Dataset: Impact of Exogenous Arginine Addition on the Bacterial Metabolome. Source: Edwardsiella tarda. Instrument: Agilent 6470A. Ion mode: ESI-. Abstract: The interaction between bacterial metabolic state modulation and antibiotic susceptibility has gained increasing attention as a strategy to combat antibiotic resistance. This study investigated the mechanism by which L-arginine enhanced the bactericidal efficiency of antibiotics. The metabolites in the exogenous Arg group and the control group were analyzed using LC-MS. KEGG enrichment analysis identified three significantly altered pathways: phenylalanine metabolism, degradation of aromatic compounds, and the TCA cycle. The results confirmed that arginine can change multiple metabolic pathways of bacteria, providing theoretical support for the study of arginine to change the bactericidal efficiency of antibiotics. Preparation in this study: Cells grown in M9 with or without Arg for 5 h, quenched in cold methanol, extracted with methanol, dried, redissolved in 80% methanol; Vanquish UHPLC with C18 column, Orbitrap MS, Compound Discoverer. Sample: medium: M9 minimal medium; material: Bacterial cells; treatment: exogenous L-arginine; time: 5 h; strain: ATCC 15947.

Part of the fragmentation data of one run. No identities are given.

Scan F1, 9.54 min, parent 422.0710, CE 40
{78.958 ... 0.101 | 110.984 ... 0.088 | 167.011 ... 0.123 | 185.021 ... 0.029 | 253.218 ... 1.000 | 254.221 ... 0.392}

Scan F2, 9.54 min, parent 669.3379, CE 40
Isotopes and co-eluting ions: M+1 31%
{78.958 ... 0.682 | 115.920 ... 0.198 | 152.995 ... 1.000 | 170.987 ... 0.112 | 215.259 ... 0.107 | 224.820 ... 0.155 | 247.270 ... 0.103 | 267.234 ... 0.281 | 278.711 ... 0.136 | 370.381 ... 0.125 | 669.337 ... 0.513}

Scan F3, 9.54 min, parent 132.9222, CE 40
{100.932 ... 0.061 | 115.920 ... 1.000 | 116.920 ... 0.076 | 117.917 ... 0.056 | 132.922 ... 0.111}

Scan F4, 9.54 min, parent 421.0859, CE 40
{78.958 ... 0.093 | 110.984 ... 0.082 | 167.011 ... 0.103 | 185.021 ... 0.024 | 253.217 ... 1.000}

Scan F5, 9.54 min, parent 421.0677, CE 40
{78.958 ... 0.100 | 110.984 ... 0.073 | 167.011 ... 0.097 | 185.021 ... 0.025 | 253.218 ... 1.000 | 254.221 ... 0.026}

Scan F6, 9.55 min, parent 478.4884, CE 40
{78.958 ... 0.150 | 140.011 ... 0.048 | 196.037 ... 0.094 | 214.048 ... 0.021 | 281.249 ... 1.000 | 282.252 ... 0.057}

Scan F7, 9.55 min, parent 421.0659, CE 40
{78.958 ... 0.089 | 110.984 ... 0.069 | 167.011 ... 0.106 | 185.021 ... 0.026 | 218.821 ... 0.023 | 253.217 ... 1.000 | 254.220 ... 0.036}

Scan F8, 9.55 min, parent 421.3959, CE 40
{78.958 ... 0.109 | 110.984 ... 0.075 | 167.011 ... 0.100 | 185.021 ... 0.024 | 253.217 ... 1.000 | 254.221 ... 0.050}

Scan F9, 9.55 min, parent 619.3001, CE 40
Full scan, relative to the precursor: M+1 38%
{73.900 ... 0.027 | 78.958 ... 0.502 | 96.968 ... 0.058 | 97.949 ... 0.025 | 152.995 ... 1.000 | 167.010 ... 0.057 | 203.820 ... 0.028 | 228.089 ... 0.029 | 264.201 ... 0.032 | 267.233 ... 0.064 | 310.849 ... 0.033 | 421.237 ... 0.434 | 505.191 ... 0.056 | 619.304 ... 0.076}

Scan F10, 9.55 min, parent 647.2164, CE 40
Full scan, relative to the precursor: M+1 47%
{78.958 ... 1.000 | 152.904 ... 0.109 | 152.996 ... 0.132 | 194.914 ... 0.092 | 208.931 ... 0.168 | 233.962 ... 0.231 | 265.157 ... 0.075 | 267.235 ... 0.100 | 307.999 ... 0.997 | 326.010 ... 0.218 | 351.989 ... 0.701 | 531.236 ... 0.084}

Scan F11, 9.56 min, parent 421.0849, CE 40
{78.958 ... 0.159 | 110.984 ... 0.106 | 167.011 ... 0.131 | 185.021 ... 0.025 | 253.217 ... 1.000 | 254.221 ... 0.537}

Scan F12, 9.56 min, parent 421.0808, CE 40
{78.958 ... 0.086 | 110.984 ... 0.066 | 167.010 ... 0.097 | 185.021 ... 0.024 | 253.217 ... 1.000}

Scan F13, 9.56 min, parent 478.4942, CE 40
{78.958 ... 0.153 | 140.011 ... 0.050 | 196.037 ... 0.087 | 281.249 ... 1.000 | 282.252 ... 0.042}

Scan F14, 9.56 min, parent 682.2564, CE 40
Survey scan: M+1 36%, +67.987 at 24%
{78.958 ... 0.175 | 112.984 ... 0.196 | 147.049 ... 0.043 | 196.038 ... 0.157 | 218.242 ... 0.143 | 218.265 ... 0.255 | 278.940 ... 0.041 | 281.248 ... 1.000 | 311.930 ... 0.052 | 478.293 ... 0.633 | 546.279 ... 0.234}

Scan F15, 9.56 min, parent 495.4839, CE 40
{78.958 ... 0.048 | 152.995 ... 0.114 | 227.032 ... 0.022 | 267.233 ... 1.000 | 268.236 ... 0.040}

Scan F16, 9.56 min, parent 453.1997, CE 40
{78.958 ... 0.097 | 112.984 ... 1.000 | 167.087 ... 0.023 | 180.972 ... 0.162 | 196.037 ... 0.025 | 223.150 ... 0.073 | 224.823 ... 0.029 | 225.185 ... 0.023 | 248.960 ... 0.338 | 255.233 ... 0.143 | 256.236 ... 0.333 | 316.947 ... 0.026 | 437.171 ... 0.049 | 453.203 ... 0.457}

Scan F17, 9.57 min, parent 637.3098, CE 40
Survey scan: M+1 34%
{61.027 ... 0.035 | 78.958 ... 0.668 | 96.969 ... 0.077 | 115.920 ... 0.056 | 152.995 ... 1.000 | 157.960 ... 0.038 | 171.006 ... 0.063 | 202.760 ... 0.039 | 267.233 ... 0.239 | 421.237 ... 0.233 | 464.278 ... 0.055 | 575.311 ... 0.137}

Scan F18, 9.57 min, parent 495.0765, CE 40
{78.958 ... 0.050 | 152.995 ... 0.116 | 218.188 ... 0.028 | 227.032 ... 0.026 | 267.233 ... 1.000}

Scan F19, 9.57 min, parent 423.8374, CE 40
{78.958 ... 0.200 | 80.962 ... 0.043 | 110.984 ... 0.112 | 112.988 ... 0.040 | 152.995 ... 0.028 | 167.011 ... 0.093 | 168.014 ... 0.038 | 169.015 ... 0.056 | 218.841 ... 0.033 | 227.201 ... 0.188 | 253.217 ... 0.590 | 254.220 ... 0.494 | 255.223 ... 1.000 | 256.226 ... 0.059}

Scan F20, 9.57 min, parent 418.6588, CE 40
{66.062 ... 0.681 | 78.958 ... 1.000 | 285.119 ... 0.855 | 325.340 ... 0.734 | 352.656 ... 0.762}

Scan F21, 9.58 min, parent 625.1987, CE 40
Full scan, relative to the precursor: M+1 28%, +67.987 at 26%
{78.958 ... 0.225 | 110.984 ... 0.073 | 112.985 ... 0.163 | 152.995 ... 0.135 | 155.107 ... 0.043 | 167.011 ... 0.202 | 199.063 ... 0.051 | 226.031 ... 0.048 | 253.189 ... 0.095 | 253.217 ... 1.000 | 257.813 ... 0.055 | 307.038 ... 0.051 | 421.235 ... 0.527 | 489.220 ... 0.243}

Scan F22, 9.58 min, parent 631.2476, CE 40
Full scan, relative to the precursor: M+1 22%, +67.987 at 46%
{50.990 ... 0.058 | 65.074 ... 0.056 | 78.958 ... 0.127 | 112.984 ... 0.123 | 115.920 ... 0.088 | 152.995 ... 0.195 | 218.176 ... 0.360 | 218.204 ... 0.289 | 267.233 ... 1.000 | 495.272 ... 0.699 | 547.091 ... 0.071}

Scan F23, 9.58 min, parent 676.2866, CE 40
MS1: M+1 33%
{78.958 ... 1.000 | 90.926 ... 0.051 | 96.968 ... 0.484 | 116.084 ... 0.052 | 152.994 ... 0.421 | 164.926 ... 0.053 | 240.146 ... 0.060 | 267.234 ... 0.347 | 268.236 ... 0.106 | 421.239 ... 0.126 | 562.252 ... 0.070 | 578.308 ... 0.102 | 676.289 ... 0.193}

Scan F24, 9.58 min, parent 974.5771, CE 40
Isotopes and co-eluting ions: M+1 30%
{78.958 ... 0.075 | 152.995 ... 0.070 | 217.842 ... 0.624 | 267.233 ... 1.000 | 281.119 ... 0.054 | 495.272 ... 0.781 | 495.345 ... 0.077 | 819.981 ... 0.048}

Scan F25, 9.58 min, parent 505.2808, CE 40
{76.954 ... 0.197 | 78.958 ... 0.897 | 119.057 ... 0.191 | 152.995 ... 0.514 | 167.010 ... 0.270 | 218.154 ... 0.241 | 218.195 ... 0.986 | 218.269 ... 0.247 | 224.839 ... 0.245 | 253.218 ... 1.000 | 267.233 ... 0.844}

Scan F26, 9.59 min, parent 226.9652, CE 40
{70.998 ... 0.085 | 86.993 ... 0.110 | 102.987 ... 0.141 | 114.987 ... 0.160 | 130.983 ... 0.939 | 131.983 ... 0.047 | 142.992 ... 0.068 | 152.994 ... 0.104 | 158.978 ... 1.000 | 162.998 ... 0.058 | 177.053 ... 0.058 | 192.862 ... 0.050 | 217.882 ... 0.190 | 217.908 ... 0.407}

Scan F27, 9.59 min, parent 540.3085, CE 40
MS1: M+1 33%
{78.958 ... 0.419 | 81.965 ... 0.053 | 152.995 ... 0.396 | 253.216 ... 0.071 | 267.233 ... 1.000 | 421.236 ... 0.157 | 540.310 ... 0.584}

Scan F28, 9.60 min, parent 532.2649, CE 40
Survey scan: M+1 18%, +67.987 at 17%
{78.958 ... 0.157 | 140.011 ... 0.035 | 152.994 ... 0.037 | 196.037 ... 0.078 | 219.223 ... 0.124 | 267.233 ... 1.000 | 268.237 ... 0.021 | 464.202 ... 0.023 | 464.278 ... 0.643}

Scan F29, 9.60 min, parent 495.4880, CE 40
{78.958 ... 0.056 | 152.995 ... 0.119 | 227.032 ... 0.021 | 267.233 ... 1.000 | 268.236 ... 0.047}

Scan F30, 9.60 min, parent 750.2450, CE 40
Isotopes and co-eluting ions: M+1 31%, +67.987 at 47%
{78.957 ... 0.232 | 112.984 ... 0.492 | 140.011 ... 0.160 | 154.023 ... 0.142 | 180.972 ... 0.160 | 196.038 ... 0.287 | 281.248 ... 1.000 | 385.370 ... 0.154 | 478.295 ... 0.531 | 546.283 ... 0.352 | 695.096 ... 0.157}
